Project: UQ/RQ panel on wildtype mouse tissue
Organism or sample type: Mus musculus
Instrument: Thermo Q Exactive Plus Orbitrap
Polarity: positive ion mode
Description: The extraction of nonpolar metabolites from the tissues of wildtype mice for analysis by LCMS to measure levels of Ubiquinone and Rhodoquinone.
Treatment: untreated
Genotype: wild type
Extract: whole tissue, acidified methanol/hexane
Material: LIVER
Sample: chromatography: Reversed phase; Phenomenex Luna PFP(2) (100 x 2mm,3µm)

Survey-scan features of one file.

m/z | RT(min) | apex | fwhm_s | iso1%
925.707 | 8.03 | 3.5e4 | 6 | 66
793.573 | 8.03 | 2.0e4 | 3 | -
828.541 | 8.03 | 1.9e4 | 2 | -
775.578 | 8.03 | 1.8e4 | 16 | -
942.724 | 8.03 | 1.8e4 | 14 | -
757.572 | 8.03 | 1.7e4 | 5 | -
879.649 | 8.03 | 2.8e4 | 4 | -
855.639 | 8.03 | 2.7e4 | 6 | -
640.592 | 8.03 | 2.2e4 | 11 | -
673.495 | 8.03 | 2.1e4 | 1 | -
842.692 | 8.03 | 2.0e4 | 1 | -
872.771 | 8.03 | 1.9e4 | 2 | -
677.479 | 8.04 | 2.2e4 | 14 | -
951.696 | 8.04 | 2.9e4 | 31 | -
669.423 | 8.04 | 2.8e4 | 7 | -
929.664 | 8.04 | 2.7e4 | 3 | -
945.725 | 8.04 | 2.6e4 | 2 | -
781.565 | 8.04 | 2.3e4 | 1 | -
787.581 | 8.04 | 2.1e4 | 2 | -
750.527 | 8.04 | 1.6e4 | 23 | -
943.717 | 8.04 | 3.1e4 | 43 | -
863.653 | 8.04 | 2.8e4 | 4 | 54
888.763 | 8.04 | 1.8e4 | 2 | -
774.578 | 8.04 | 1.7e4 | 38 | -
879.626 | 8.04 | 3.7e4 | 2 | -
886.706 | 8.04 | 3.6e4 | 1 | -
925.693 | 8.04 | 3.5e4 | 1 | -
927.700 | 8.04 | 3.4e4 | 19 | -
929.677 | 8.04 | 2.9e4 | 2 | -
645.457 | 8.04 | 2.5e4 | 1 | -
811.578 | 8.04 | 2.5e4 | 11 | -
947.684 | 8.04 | 1.9e4 | 2 | -
825.581 | 8.04 | 1.9e4 | 2 | -
965.719 | 8.04 | 1.6e4 | 15 | -
745.554 | 8.04 | 1.5e4 | 2 | -
827.603 | 8.05 | 2.0e4 | 4 | -
928.715 | 8.05 | 1.6e4 | 2 | -
781.554 | 8.05 | 1.7e4 | 5 | -
732.545 | 8.05 | 1.5e4 | 2 | -
782.573 | 8.06 | 2.1e4 | 63 | -
